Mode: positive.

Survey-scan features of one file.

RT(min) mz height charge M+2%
3.61 318.020 1.9e1 - -
3.63 158.005 2.8e1 - -
3.65 111.025 2.5e1 - -
3.65 186.954 2.0e1 - -
3.66 727.153 4.6e1 - -
3.67 128.955 4.2e1 - -
3.67 479.052 1.8e1 - -
3.68 468.080 4.3e1 - -
3.69 221.072 2.2e1 - -
3.70 773.160 5.5e1 - -
3.70 263.138 4.8e1 - -
3.70 655.149 3.9e1 - -
3.70 402.142 3.0e1 - -
3.70 186.960 2.4e1 - -
3.70 436.145 2.3e1 - -
3.71 158.001 2.7e1 - -
3.73 420.232 6.4e1 - -
3.73 102.022 2.5e1 - -
3.74 467.100 2.5e1 - -
3.74 110.021 1.4e1 - -
3.75 667.804 5.7e1 2 -
3.75 113.968 5.5e1 - -
3.75 667.798 5.1e1 2 -
3.79 1794.182 4.6e1 - -
3.79 461.086 3.8e1 - -
3.79 619.066 3.7e1 - -
3.79 615.112 2.6e1 - -
3.79 1218.086 2.5e1 - -
3.80 581.682 5.7e1 - -
3.80 1796.210 4.9e1 - -
3.80 1185.138 4.1e1 - -
3.80 405.145 2.6e1 - -
3.81 681.034 5.5e1 - -
3.81 565.117 2.7e1 - -
3.81 598.108 2.7e1 - -
3.81 1194.182 1.9e1 - -
3.81 1798.225 1.8e1 - -
3.81 1216.117 7.4e1 1 -
3.81 423.157 6.0e1 - -
3.81 604.089 2.6e1 - -
3.81 675.050 1.9e1 - -
3.82 680.020 5.2e1 - -
3.85 406.145 5.7e1 - -
3.85 130.010 1.3e1 - -
3.86 409.170 6.3e1 - -
3.86 635.021 6.2e1 - -
3.86 634.024 5.5e1 - -
3.86 635.034 5.4e1 - -
3.87 600.566 3.3e1 - -
3.87 225.147 2.5e1 - -
3.88 568.276 3.2e1 - -
3.88 158.002 2.3e1 - -
3.88 111.024 2.1e1 - -
3.88 1200.130 1.4e1 - -
3.89 141.959 2.8e1 - -
3.92 773.168 1.4e1 - -
3.92 611.700 6.1e1 - -
3.92 627.115 5.4e1 - -
3.92 649.067 4.1e1 - -
3.93 447.070 5.1e1 - -
3.93 635.086 3.9e1 - -
3.93 615.890 2.9e1 - -
3.93 1278.119 1.6e1 - -
3.93 1306.097 1.2e1 - -
3.94 625.105 3.4e1 - -
3.94 1279.107 2.0e1 - -
3.95 636.055 1.7e1 - -
3.95 650.055 1.7e1 - -
3.96 332.204 2.9e1 - -
3.97 640.225 6.2e1 2 -
3.97 186.957 2.1e1 - -
3.97 141.959 2.6e1 - -
3.97 461.237 2.3e1 - -
3.98 113.970 4.6e1 - -
3.98 102.020 1.5e1 - -
4.00 128.956 4.1e1 - -
4.00 111.022 2.4e1 - -
4.01 130.970 4.2e1 - -
4.01 112.021 1.2e1 - -
4.02 209.151 4.6e1 - -
4.02 442.112 3.5e1 - -
4.03 561.006 6.6e1 - -
4.03 158.006 2.9e1 - -
4.03 403.232 1.8e1 - -
4.05 592.085 7.4e1 - -
4.05 1151.192 7.3e1 1 -
4.05 591.574 4.3e1 - -
4.05 1186.128 2.7e1 - -
4.05 584.085 2.2e1 - -
4.06 1749.230 5.2e1 - -
4.06 433.101 2.4e1 - -
4.07 588.100 2.9e1 - -
4.08 1521.135 5.1e1 - -
4.08 1069.039 5.7e1 - -
4.08 926.120 2.0e1 - -
4.09 581.115 6.3e1 - -
4.09 701.050 5.0e1 - -
4.09 435.993 2.9e1 - -
4.09 422.045 1.8e1 - -
4.11 840.028 3.7e1 - -
